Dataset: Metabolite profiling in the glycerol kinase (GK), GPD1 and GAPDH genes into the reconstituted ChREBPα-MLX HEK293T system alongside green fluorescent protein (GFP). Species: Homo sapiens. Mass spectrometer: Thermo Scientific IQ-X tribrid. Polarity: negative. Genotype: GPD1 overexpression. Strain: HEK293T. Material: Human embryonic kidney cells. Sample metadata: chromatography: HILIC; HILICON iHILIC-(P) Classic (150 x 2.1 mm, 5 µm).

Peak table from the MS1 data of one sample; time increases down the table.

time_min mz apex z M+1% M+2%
15.18 764.606 1.8e4 - - -
15.18 447.785 1.8e4 - - -
15.18 716.627 1.8e4 - - -
15.18 403.794 1.7e4 - - -
15.18 360.855 1.6e4 - - -
15.18 316.846 1.5e4 - - -
15.18 346.822 1.5e4 - - -
15.18 468.760 1.4e4 - - -
15.21 602.675 1.6e5 1 8 44
15.21 482.736 1.4e5 - - -
15.21 301.849 1.1e5 - - -
15.21 318.864 8.9e4 - - -
15.21 341.841 7.9e4 - - -
15.21 236.918 7.4e4 - - -
15.21 538.702 7.0e4 - - -
15.21 194.908 6.5e4 - - -
15.21 423.787 5.6e4 - - -
15.21 357.815 5.3e4 - - -
15.21 219.903 4.9e4 1 23 -
15.21 285.854 4.7e4 - - -
15.21 374.831 4.6e4 - - -
15.21 658.642 4.2e4 - - -
15.21 740.588 4.2e4 - - -
15.21 325.846 3.3e4 - - -
15.21 472.750 3.3e4 - - -
15.21 118.964 3.1e4 - - -
15.21 702.632 3.1e4 - - -
15.21 479.753 2.8e4 - - -
15.21 660.640 2.6e4 - - -
15.21 341.820 2.5e4 - - -
15.21 473.750 2.5e4 1 44 -
15.21 496.769 2.4e4 - - -
15.21 578.714 2.4e4 - - -
15.21 362.796 2.3e4 - - -
15.21 138.947 2.3e4 - - -
15.21 545.725 2.3e4 - - -
15.21 862.526 2.2e4 - - -
15.21 402.788 2.2e4 - - -
15.21 407.792 2.2e4 - - -
15.21 824.571 2.1e4 - - -
15.21 280.850 2.1e4 - - -
15.21 561.699 1.9e4 - - -
15.21 203.908 1.9e4 - - -
15.21 864.525 1.8e4 - - -
15.21 425.785 1.7e4 - - -
15.21 172.926 1.7e4 - - -
15.21 484.734 1.7e4 - - -
15.21 463.758 1.7e4 - - -
15.21 224.883 1.7e4 - - -
15.21 216.916 1.6e4 - - -
15.21 704.630 1.6e4 - - -
15.21 780.580 1.5e4 - - -
15.21 606.672 1.5e4 - - -
15.21 138.948 1.5e4 - - -
15.21 343.840 1.5e4 - - -
15.23 496.711 2.3e5 1 4 43
15.23 536.704 1.4e5 - - -
15.23 618.649 1.2e5 - - -
15.23 416.764 1.2e5 - - -
15.23 196.926 8.0e4 - - -
15.23 114.980 7.0e4 - - -
15.23 580.693 6.8e4 - - -
15.23 116.962 6.2e4 - - -
15.23 620.648 5.7e4 - - -
15.23 458.755 5.2e4 - - -
15.23 317.823 3.9e4 - - -
15.23 420.799 3.7e4 - - -
15.23 116.964 3.7e4 - - -
15.23 141.955 3.7e4 - - -
15.23 139.975 3.7e4 - - -
15.23 439.761 3.4e4 - - -
15.23 554.676 3.3e4 - - -
15.23 179.910 3.2e4 - - -
15.23 97.965 3.2e4 - - -
15.23 298.861 3.1e4 - - -
15.23 582.692 3.0e4 - - -
15.23 220.897 2.9e4 - - -
15.23 742.586 2.9e4 - - -
15.23 598.666 2.6e4 - - -
15.23 252.892 2.3e4 - - -
15.23 301.828 2.2e4 - - -
15.23 303.847 2.2e4 - - -
15.23 718.606 2.2e4 - - -
15.23 674.616 2.1e4 - - -
15.23 756.561 2.1e4 - - -
15.23 500.708 2.0e4 - - -
15.23 154.919 1.9e4 - - -
15.23 460.754 1.8e4 - - -
15.23 418.762 1.8e4 - - -
15.23 720.604 1.7e4 - - -
15.23 236.847 1.5e4 - - -
15.23 304.848 1.5e4 - - -
15.23 359.814 1.5e4 - - -
15.23 880.499 1.5e4 - - -
15.23 878.499 1.5e4 - - -
15.23 540.700 1.4e4 - - -
15.23 441.759 1.4e4 - - -
15.23 512.742 1.4e4 - - -
15.23 594.688 1.3e4 - - -
15.26 430.739 1.2e5 - - -
15.26 512.685 8.2e4 - - -
15.26 552.678 7.0e4 - - -
15.26 634.623 6.0e4 - - -
15.26 596.667 6.0e4 - - -
15.26 436.773 4.9e4 - - -
15.26 432.737 4.9e4 - - -
15.26 260.905 4.8e4 - - -
15.26 474.729 4.2e4 - - -
15.26 240.857 3.2e4 - - -
15.26 636.622 3.1e4 - - -
15.26 334.838 3.1e4 - - -
15.26 758.560 1.9e4 - - -
15.26 476.727 1.8e4 - - -
15.26 438.772 1.8e4 - - -
15.26 373.789 1.7e4 - - -
15.26 390.804 1.7e4 - - -
15.26 568.651 1.6e4 - - -
15.26 495.727 1.5e4 - - -
15.26 455.735 1.5e4 - - -
15.26 378.769 1.5e4 - - -
15.26 296.824 1.4e4 - - -
15.26 198.913 1.4e4 - - -
15.26 734.580 1.4e4 - - -
15.29 514.683 4.0e4 - - -
15.29 74.968 3.7e4 - - -
15.29 612.641 2.5e4 - - -
15.29 650.597 1.6e4 - - -
15.34 95.986 2.0e5 - - -
15.34 100.965 2.5e4 - - -
15.34 130.975 1.6e4 - - -
15.34 134.926 1.6e4 - - -
15.37 116.963 6.7e4 - - -
15.37 90.936 2.6e4 - - -
15.37 72.971 1.7e4 - - -
15.37 97.984 1.5e4 - - -
15.42 96.977 2.8e4 - - -
15.47 228.931 1.8e4 - - -
15.53 145.098 2.8e4 - - -
15.53 95.025 2.3e4 - - -
15.53 115.004 1.3e4 - - -
15.58 98.025 1.6e5 - - -
15.58 306.076 3.1e4 - - -
15.61 121.041 9.7e4 - - -
15.61 111.020 5.6e4 - - -
15.66 88.040 2.4e5 - - -
15.66 164.071 2.1e4 - - -
15.69 90.028 7.3e4 - - -
15.69 96.009 5.7e4 - - -
15.69 96.977 3.6e4 - - -
15.72 88.040 2.4e5 - - -
15.72 148.040 2.5e4 - - -
15.72 123.902 1.6e4 - - -
15.72 140.046 1.5e4 - - -
15.74 228.932 2.9e4 - - -
15.77 224.165 4.6e4 - - -
15.77 114.902 2.2e4 - - -
15.80 94.993 2.2e5 - - -
15.80 248.973 4.8e4 - - -
15.80 89.022 1.8e4 - - -
15.83 91.030 2.7e4 - - -
15.85 95.980 6.1e4 - - -
15.88 178.843 2.6e4 - - -
15.88 124.007 1.4e4 - - -
15.91 126.031 5.2e4 - - -
16.04 102.020 4.8e4 - - -
16.04 78.959 2.6e4 - - -
16.04 84.009 1.6e4 - - -
16.07 112.986 8.6e4 - - -
16.07 126.031 5.2e4 - - -
16.07 85.004 2.2e4 - - -
16.07 126.056 1.5e4 - - -
16.10 130.087 9.6e4 - - -
16.18 85.029 2.3e4 - - -
16.23 93.034 2.7e4 - - -
16.29 181.072 1.5e4 - - -
16.29 123.056 1.4e4 - - -
16.31 98.967 6.9e4 - - -
16.34 96.977 3.8e4 - - -
16.37 118.051 1.3e5 - - -
16.37 116.072 9.0e4 - - -
16.37 115.059 2.1e4 - - -
16.37 283.264 2.0e4 - - -
16.37 145.062 1.4e4 - - -
16.39 80.965 8.1e4 - - -
16.39 131.035 1.7e4 - - -
16.42 95.980 6.7e4 - - -
16.42 93.034 2.8e4 - - -
16.42 97.029 1.4e4 - - -
16.47 88.040 2.3e5 - - -
16.50 71.014 1.8e4 - - -
16.53 101.024 8.8e4 - - -
16.53 113.055 2.6e4 - - -
16.53 73.029 1.7e4 - - -
16.56 126.031 6.0e4 - - -
16.58 98.967 6.6e4 - - -
16.61 76.970 2.2e5 - - -
16.61 120.972 2.9e4 - - -
16.61 212.075 2.4e4 - - -
16.64 112.986 8.7e4 - - -
16.64 102.020 4.8e4 - - -
16.69 157.123 1.4e4 - - -
16.72 265.148 6.4e4 - - -
16.74 76.970 2.4e5 - - -
16.74 90.028 8.2e4 - - -
16.77 88.040 2.3e5 - - -
16.77 82.030 4.1e4 - - -
16.80 124.040 3.9e4 1 9 -
16.85 126.031 5.5e4 - - -
16.88 112.040 3.5e4 - - -
16.91 112.986 8.5e4 - - -
16.91 255.233 3.7e4 1 21 -
16.91 161.045 3.7e4 - - -
16.91 127.051 3.0e4 - - -
16.94 134.047 1.9e5 - - -
16.94 117.019 2.8e4 - - -
16.94 113.024 2.3e4 - - -
16.96 127.015 4.1e4 - - -
16.96 172.970 2.0e4 - - -
16.99 86.025 2.7e4 - - -
16.99 309.170 1.4e4 1 21 -
17.05 98.967 6.9e4 - - -
17.07 125.024 1.6e4 - - -
17.13 143.035 1.5e4 - - -
17.13 308.186 1.4e4 1 22 -
17.21 91.022 2.8e4 - - -
17.27 96.970 2.2e5 - - -
17.27 115.040 2.7e4 - - -
17.29 95.980 6.7e4 - - -
17.29 157.062 3.8e4 - - -
17.29 129.039 1.5e4 - - -
17.32 88.040 2.4e5 - - -
17.32 96.977 3.8e4 - - -
17.32 94.983 2.9e4 - - -
17.32 130.051 2.8e4 - - -
17.32 306.171 1.4e4 1 20 -
17.35 101.024 9.1e4 - - -
17.35 194.906 6.5e4 - - -
17.35 178.840 1.6e4 - - -
17.37 116.928 6.2e4 - - -
17.37 91.029 1.8e4 - - -
17.40 134.895 2.2e4 - - -
17.40 113.036 2.0e4 - - -
17.43 90.028 8.7e4 - - -
17.46 94.993 2.3e5 - - -
17.48 74.025 1.5e5 - - -
17.48 94.030 2.2e4 - - -
17.62 239.140 3.2e4 - - -
17.62 101.061 2.4e4 - - -
17.65 102.056 5.3e4 - - -
17.65 165.019 4.7e4 - - -
17.65 129.056 2.6e4 - - -
17.65 208.934 1.4e4 - - -
17.67 100.040 3.6e4 - - -
17.67 90.971 3.4e4 - - -
17.67 147.030 2.2e4 - - -
17.67 114.020 2.2e4 - - -
17.67 99.020 2.1e4 - - -
17.70 169.098 4.5e4 - - -
17.70 115.004 1.9e4 - - -
17.70 197.097 1.3e4 - - -
17.73 118.051 1.4e5 - - -
17.73 172.958 9.4e4 - - -
17.73 98.967 6.9e4 - - -
17.73 176.843 4.0e4 - - -
17.73 74.994 3.3e4 - - -
17.73 135.045 2.7e4 1 10 -
17.75 91.040 3.6e4 - - -
17.75 270.812 3.5e4 - - -
17.78 75.009 3.4e4 - - -
17.78 140.996 2.9e4 - - -
17.78 109.041 2.8e4 - - -
17.78 170.997 1.8e4 - - -
17.78 83.025 1.6e4 - - -
17.81 179.056 1.4e5 - - -
17.81 116.035 3.3e4 - - -
17.81 154.947 2.7e4 - - -
17.81 110.025 2.5e4 - - -
17.81 180.840 2.3e4 - - -
17.81 89.028 2.2e4 - - -
17.81 88.004 1.5e4 - - -
17.84 125.035 1.6e4 - - -
17.86 142.051 5.7e4 - - -
17.86 166.054 4.7e4 - - -
17.89 87.009 7.8e4 - - -
17.89 102.020 5.0e4 - - -
17.89 122.025 3.0e4 - - -
17.92 89.027 6.3e4 - - -
17.92 237.124 5.6e4 - - -
17.92 89.027 2.9e4 - - -
17.92 94.984 2.7e4 - - -
17.92 123.045 2.2e4 - - -
17.92 97.041 2.1e4 - - -
17.92 87.045 2.0e4 - - -
17.92 94.984 1.4e4 - - -
17.92 110.036 1.4e4 - - -
